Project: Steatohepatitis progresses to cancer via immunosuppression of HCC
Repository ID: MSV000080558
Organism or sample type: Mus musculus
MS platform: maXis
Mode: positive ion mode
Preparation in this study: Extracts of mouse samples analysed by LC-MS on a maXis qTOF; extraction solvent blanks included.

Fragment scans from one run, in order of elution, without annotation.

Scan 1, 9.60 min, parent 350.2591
mz,intensity
81.0685,66
85.1005,72
112.0266,72
123.1212,60
131.0018,93
223.0544,50
231.1445,149
239.2363,233
240.2405,72
295.1982,102
313.2052,207
313.2751,705
314.2786,169
329.1642,70
331.2175,167
331.2850,299
332.2891,118
350.2605,999

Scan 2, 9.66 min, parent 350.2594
mz,intensity
81.0675,81
83.0842,75
85.1023,165
95.0852,71
112.0282,65
131.0029,112
223.0494,144
239.2366,391
240.2453,65
295.2017,70
313.2093,227
313.2724,467
314.2783,228
331.2183,429
331.2847,469
332.2184,79
332.2886,157
350.2610,999

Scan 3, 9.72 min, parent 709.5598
mz,intensity
353.2675,999
354.2707,194
379.2833,832
380.2875,183

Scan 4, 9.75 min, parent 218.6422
mz,intensity
81.0682,322
86.9748,109
95.0837,748
112.9833,113
131.0005,272
135.1158,205
149.0104,694
165.1659,113
167.0208,242
168.0335,130
176.1171,138
199.1454,113
205.1340,130
205.8273,125
206.8758,130
207.1339,999
216.1415,222
217.1069,510

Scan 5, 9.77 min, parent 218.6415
mz,intensity
83.0817,54
93.0690,112
111.1187,71
112.0192,64
121.0992,83
131.0008,459
136.1202,66
149.0106,298
167.0167,130
168.0246,51
183.1348,64
185.0433,51
191.1793,61
202.0953,54
206.1352,122
207.1349,999
216.1343,107
217.1076,315

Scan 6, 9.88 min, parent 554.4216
mz,intensity
244.1530,151
321.2080,63
339.2210,218
340.2230,67
357.2324,84
376.2760,999
376.7782,450
377.2793,105
554.4237,229

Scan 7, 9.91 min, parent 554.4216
mz,intensity
207.1312,41
244.1515,169
321.2099,61
339.2215,250
340.2252,57
357.2335,77
376.2749,999
376.7769,423
377.2788,109
377.7841,50
413.2558,49
554.4212,216

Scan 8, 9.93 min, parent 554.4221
mz,intensity
207.1331,51
244.1519,137
321.2101,55
339.2219,245
357.2326,78
376.2754,999
376.7773,424
377.2766,89
413.2583,48
554.4220,215

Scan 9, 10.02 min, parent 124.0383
mz,intensity
84.9439,38
100.0354,50
102.9477,24
122.0216,33
124.0382,999

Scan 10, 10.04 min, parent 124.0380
mz,intensity
123.0372,33
123.0901,86
123.9620,24
124.0379,999
124.0859,803

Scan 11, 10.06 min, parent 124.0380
mz,intensity
116.9700,76
122.0216,49
124.0388,999

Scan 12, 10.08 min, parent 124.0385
mz,intensity
87.2783,15
124.0394,999

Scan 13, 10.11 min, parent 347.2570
mz,intensity
119.0851,33
148.0792,37
149.0108,37
149.0940,39
171.0990,32
176.9823,41
177.1259,33
189.1327,31
199.0644,44
205.1225,40
244.0818,36
264.1325,40
303.1365,43
327.2883,36
328.2922,33
345.1813,31
345.2349,217
347.2580,999

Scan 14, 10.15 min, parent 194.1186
mz,intensity
135.0408,267
136.0466,55
137.0534,98
150.0887,55
151.0851,120
152.0860,65
166.1128,153
173.1073,98
176.7989,85
194.1187,999

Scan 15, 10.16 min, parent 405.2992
mz,intensity
111.1169,41
118.0907,65
156.0174,52
196.0917,65
215.1471,43
249.1892,41
259.0853,41
275.0238,44
275.1170,46
287.1940,52
307.2115,43
337.2164,74
345.2121,70
356.7798,57
379.0340,54
389.2903,47
403.3256,169
405.3002,999

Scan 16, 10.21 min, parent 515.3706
mz,intensity
189.1060,55
191.1065,77
261.1471,41
287.2742,58
420.3577,41
512.3469,131
513.3544,999
515.3713,944

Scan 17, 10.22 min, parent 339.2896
mz,intensity
99.0814,56
132.0984,71
177.1604,47
187.1344,58
195.1334,69
203.0970,66
217.1390,47
249.1842,49
250.1315,58
264.2106,66
277.2217,54
279.2313,54
325.2756,212
326.2975,56
336.7852,99
337.1778,54
337.2788,156
339.2912,999

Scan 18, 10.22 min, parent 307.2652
mz,intensity
83.0838,111
95.0842,405
96.0896,123
98.1047,111
109.0998,149
118.0709,85
123.1151,115
137.1295,137
163.0839,104
165.1246,89
193.1533,100
206.1540,89
209.1060,97
223.1690,97
224.1827,141
247.2130,97
305.2487,320
307.2651,999

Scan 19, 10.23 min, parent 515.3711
mz,intensity
119.0828,43
178.0955,45
189.1247,42
191.1046,187
203.1445,46
247.1282,43
262.1548,89
290.1889,72
497.3474,56
512.3514,69
513.2839,55
513.3588,999
515.3724,960

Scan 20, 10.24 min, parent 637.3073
mz,intensity
147.1151,51
163.0192,27
203.1746,20
295.1142,21
319.2256,18
337.0226,176
338.0324,32
393.0872,128
469.1225,21
507.3734,22
525.1833,109
526.1839,54
581.2418,441
582.2448,127
634.4891,33
635.3425,19
635.4350,37
637.3081,999

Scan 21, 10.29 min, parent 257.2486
mz,intensity
83.0845,118
85.0975,114
89.0538,102
111.1166,134
125.0971,145
139.1097,79
149.1333,90
169.0838,110
192.1753,94
201.0891,75
211.9928,114
212.1078,94
217.0373,94
218.1321,134
219.2048,98
239.1402,110
239.2360,87
257.2521,999

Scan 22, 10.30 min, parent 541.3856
mz,intensity
186.1270,30
205.1021,28
262.1891,31
274.1861,32
277.2194,31
290.1870,66
316.2085,29
318.2187,141
320.1981,28
397.3735,31
420.6624,28
521.3950,41
538.3273,50
538.3542,49
539.2961,32
539.3728,434
539.4452,32
541.3863,999

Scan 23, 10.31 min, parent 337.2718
mz,intensity
83.0879,14
123.0794,14
128.1023,14
159.1166,12
219.2094,12
230.1133,16
249.2600,11
257.2465,17
261.0936,15
276.2418,18
294.2311,21
303.7350,19
313.2086,27
318.6784,21
331.2211,30
334.2207,12
335.1840,14
337.2722,999

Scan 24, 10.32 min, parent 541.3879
mz,intensity
95.0838,23
109.1010,24
142.0237,28
145.1008,22
207.1015,25
245.1524,50
316.1972,47
318.2154,59
485.3629,28
505.3774,33
521.4501,28
523.3931,46
524.3870,25
538.3084,28
538.3627,39
538.4394,40
539.3754,453
541.3847,999

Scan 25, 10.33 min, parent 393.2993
mz,intensity
149.0987,24
155.0107,24
158.0012,24
163.8055,33
174.9906,36
176.9892,29
189.0228,29
245.0860,36
261.0757,26
313.1685,37
314.1314,24
345.2068,24
349.1945,48
351.2905,84
363.2168,23
367.2003,66
372.2005,72
393.2964,999

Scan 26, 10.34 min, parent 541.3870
mz,intensity
97.0991,31
116.0710,30
187.1129,22
203.1897,23
211.0437,48
289.1803,22
290.1747,34
302.2238,29
316.2061,71
318.2165,97
482.2733,22
502.8370,23
503.9337,22
523.3809,48
538.3365,37
538.3942,65
539.3701,456
541.3862,999

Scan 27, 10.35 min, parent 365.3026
mz,intensity
97.0086,12
154.0953,15
195.0678,19
203.0632,14
207.0610,16
223.1522,17
247.0842,14
280.2764,18
295.1438,16
318.2777,14
322.1465,16
323.2621,14
341.7371,20
347.2453,14
355.7893,13
363.1638,32
363.2866,102
365.3040,999

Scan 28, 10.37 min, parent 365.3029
mz,intensity
126.0572,27
167.0002,27
179.1305,31
215.0005,28
215.1721,27
224.1781,32
229.0309,30
235.1584,30
251.1614,36
253.0796,39
282.1649,27
307.1170,31
308.3644,57
324.2588,42
331.2234,25
363.1773,43
363.2817,131
365.3040,999

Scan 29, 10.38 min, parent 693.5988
mz,intensity
351.2880,999
352.2899,227
363.2888,41
365.3034,656
366.3065,148

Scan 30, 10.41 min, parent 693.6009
mz,intensity
351.2856,999
352.2912,267
353.2964,51
363.2929,63
365.3024,597
366.3081,135
691.5162,77

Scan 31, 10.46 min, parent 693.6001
mz,intensity
351.2874,999
352.2921,190
363.2898,102
364.2900,42
365.3039,659
366.3078,148

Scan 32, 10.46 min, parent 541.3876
mz,intensity
148.0054,101
189.1232,103
191.1030,100
227.0385,62
259.1324,74
268.0045,49
268.9774,62
282.0507,50
307.2589,50
318.2196,184
319.2195,52
488.3291,47
521.4116,60
538.3616,49
538.4335,72
539.2919,55
539.3732,388
541.3859,999

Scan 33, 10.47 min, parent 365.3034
mz,intensity
363.2292,26
363.2886,637
365.3043,999

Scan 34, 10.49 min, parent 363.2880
mz,intensity
113.1272,9
115.0719,10
129.0669,11
151.1067,13
168.1304,9
242.1192,10
334.2153,11
339.0554,7
339.2198,49
340.2358,12
357.1748,11
357.2330,21
358.2516,8
360.3623,11
361.2209,12
361.2629,9
361.3223,8
363.2897,999

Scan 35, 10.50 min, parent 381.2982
mz,intensity
189.0049,54
339.1816,65
357.1970,150
379.2838,810
381.2990,999

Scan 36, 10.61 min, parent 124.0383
mz,intensity
81.9181,16
124.0388,999

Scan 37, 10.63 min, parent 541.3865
mz,intensity
86.0955,32
163.0780,33
244.1418,39
261.1461,32
262.1570,29
273.1763,36
290.1839,30
292.1954,31
318.2173,49
320.2436,33
345.2435,41
521.3602,38
523.3749,31
525.3869,46
538.3492,38
538.4293,30
539.3757,529
541.3868,999

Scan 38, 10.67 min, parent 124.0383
mz,intensity
78.0328,73
81.0523,33
122.0238,27
124.0382,999

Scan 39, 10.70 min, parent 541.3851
mz,intensity
122.0990,33
133.0931,35
176.0343,33
213.1211,35
219.1454,42
225.0474,39
248.1714,36
262.1561,43
289.1822,39
318.2211,53
320.2316,59
373.2805,33
451.2868,40
538.3521,65
538.4181,42
539.3684,649
539.4253,50
541.3849,999

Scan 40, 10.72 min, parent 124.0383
mz,intensity
80.0458,15
84.0409,30
116.9735,22
124.0387,999

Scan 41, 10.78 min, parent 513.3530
mz,intensity
152.0396,22
165.1689,19
199.1291,27
219.1049,21
234.1201,21
279.2352,23
292.2185,24
319.2821,27
403.2686,21
475.3827,21
477.4092,27
493.3883,43
498.3737,27
499.3723,26
510.3977,25
510.4530,31
511.3459,83
513.3562,999

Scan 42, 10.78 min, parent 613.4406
mz,intensity
166.0943,28
177.1174,42
195.0956,27
247.9875,28
347.2186,34
367.3163,28
384.2608,28
499.2158,27
547.1683,32
593.4858,28
595.3870,37
595.4407,33
599.4706,55
610.3520,31
610.5078,35
611.3747,42
611.4237,283
613.4453,999

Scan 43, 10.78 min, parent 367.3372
mz,intensity
81.0656,330
97.0989,249
105.0429,136
105.0676,140
124.0904,208
145.0993,294
147.1168,208
159.1166,194
195.0185,172
199.0232,212
239.0631,140
247.2423,185
253.0741,145
255.2140,240
301.2986,194
365.1436,199
365.1979,344
367.3384,999

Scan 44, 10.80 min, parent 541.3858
mz,intensity
137.0566,27
149.1314,37
191.1054,70
219.1362,47
221.1290,27
223.1694,36
245.1468,42
246.1610,30
262.1472,35
302.2238,34
316.2014,46
318.2160,75
393.2409,28
522.4011,27
538.4128,57
539.3229,33
539.3679,537
541.3857,999

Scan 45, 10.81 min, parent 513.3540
mz,intensity
175.1084,27
274.1931,24
290.1866,24
353.2811,22
411.3336,32
446.2414,26
447.3636,25
465.1487,27
475.3855,24
478.2766,24
493.3922,27
497.3597,43
510.3342,24
510.3770,27
511.2776,25
511.3415,34
511.3711,44
513.3557,999

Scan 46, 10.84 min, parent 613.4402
mz,intensity
166.0884,76
195.0874,52
235.1276,76
235.2013,67
241.1823,59
247.1286,61
257.2056,55
261.1506,57
371.2621,61
421.3285,55
529.3437,74
571.7668,62
575.3206,76
610.3536,89
610.4322,84
611.3489,71
611.4319,220
613.4410,999

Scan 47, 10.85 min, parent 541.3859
mz,intensity
83.0815,33
191.0766,34
205.1161,41
217.1219,36
219.1399,48
260.1374,37
261.2255,33
290.1832,89
318.2247,80
320.2373,40
399.2596,34
483.3017,40
503.4000,44
523.3828,39
525.3959,68
538.3868,45
539.3641,307
541.3878,999

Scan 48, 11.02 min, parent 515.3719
mz,intensity
175.1460,30
213.0827,31
234.1636,33
239.1412,29
279.2279,34
318.0750,36
324.0524,29
325.2494,41
432.7507,34
437.3530,34
461.4002,35
499.3749,58
501.3978,30
511.0158,34
513.2626,60
513.3503,418
513.4006,33
515.3725,999

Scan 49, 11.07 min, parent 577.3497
mz,intensity
106.8786,54
123.1177,72
181.1210,52
277.2186,81
279.2343,194
280.2220,52
295.2642,60
447.4047,52
461.3706,82
521.4570,57
539.4391,49
557.4695,209
558.4619,79
559.4628,127
574.3860,60
574.4277,107
575.4621,251
577.3527,999

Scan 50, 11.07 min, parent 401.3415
mz,intensity
83.0839,71
123.1097,78
161.1750,62
175.1216,55
187.0522,73
191.1443,53
197.1150,67
220.9983,73
251.0940,62
333.7003,60
360.3553,55
360.9807,57
361.0398,94
365.3331,55
369.2277,94
370.7364,69
383.3217,53
401.3453,999

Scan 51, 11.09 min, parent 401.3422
mz,intensity
95.0882,140
158.1067,112
163.1133,180
175.1129,211
175.1447,144
176.1139,103
187.1479,99
188.9959,95
215.1455,90
231.0780,126
251.0138,117
271.1257,153
278.0231,117
299.2704,135
382.7254,117
383.3286,103
399.3060,126
401.3427,999

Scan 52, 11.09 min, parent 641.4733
mz,intensity
124.0366,44
126.0519,65
162.1355,42
173.1373,39
195.1348,60
276.2154,43
280.2338,42
295.1310,42
336.2271,44
351.0612,44
524.3899,47
563.3651,44
620.4973,45
638.4142,78
638.4882,66
639.4033,48
639.4590,293
641.4777,999

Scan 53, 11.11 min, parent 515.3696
mz,intensity
90.0541,42
119.0472,45
149.0822,44
161.0929,62
163.1130,55
171.1125,62
217.0952,43
233.0149,43
282.3217,44
313.2817,35
325.2949,44
363.2903,45
445.2819,40
477.3947,38
498.2928,47
500.3654,45
513.3611,271
515.3690,999

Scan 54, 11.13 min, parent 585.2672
mz,intensity
175.1583,57
212.1148,48
233.1889,61
235.1384,72
240.1246,53
286.1337,47
287.1376,42
299.1406,999
300.1034,55
300.1456,251
301.1508,126
318.2123,46
453.3415,51
573.3746,43
582.3801,76
583.3950,248
583.4651,118
585.2690,94

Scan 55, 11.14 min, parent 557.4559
mz,intensity
95.0865,218
119.0883,110
121.0984,123
123.1185,135
133.0982,88
167.1048,135
189.1618,115
191.1825,133
215.1451,88
241.1860,115
331.2623,88
355.0627,135
361.3120,93
383.3275,88
521.4114,113
555.3601,160
555.3919,128
557.4623,999

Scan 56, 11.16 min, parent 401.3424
mz,intensity
97.0977,100
132.0991,240
144.9762,122
163.0774,107
173.0975,175
173.1339,86
175.1190,104
178.9687,104
207.0413,100
213.1867,97
237.9089,82
241.1946,82
288.7406,97
332.1911,100
337.1733,136
399.2933,86
399.3728,93
401.3451,999

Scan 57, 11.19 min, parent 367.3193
mz,intensity
99.1144,43
115.0792,68
145.1021,48
176.0687,48
182.8914,43
197.1256,50
201.1502,37
203.0168,39
254.1613,41
261.2127,41
279.2351,37
297.1691,61
335.1656,57
354.2168,41
364.8125,45
365.1523,128
365.2692,39
367.3196,999

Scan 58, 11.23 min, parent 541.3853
mz,intensity
123.8561,17
138.0648,19
180.0771,21
191.1052,36
192.0753,19
219.0993,27
234.1250,19
245.1529,19
257.7098,16
290.1831,70
291.1812,15
302.2226,33
373.3093,15
523.3840,15
525.3879,68
539.3742,77
539.4526,17
541.3845,999

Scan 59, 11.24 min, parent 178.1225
mz,intensity
119.0504,265
121.0651,109
126.0588,93
178.1236,999

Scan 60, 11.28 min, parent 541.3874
mz,intensity
123.0418,17
123.1157,17
135.0782,20
163.0756,39
189.1219,17
191.0669,25
205.1439,15
219.1022,26
262.1530,60
279.2463,15
302.2202,16
374.2961,16
525.3943,18
526.4000,21
538.4541,15
539.3757,80
539.4225,26
541.3891,999
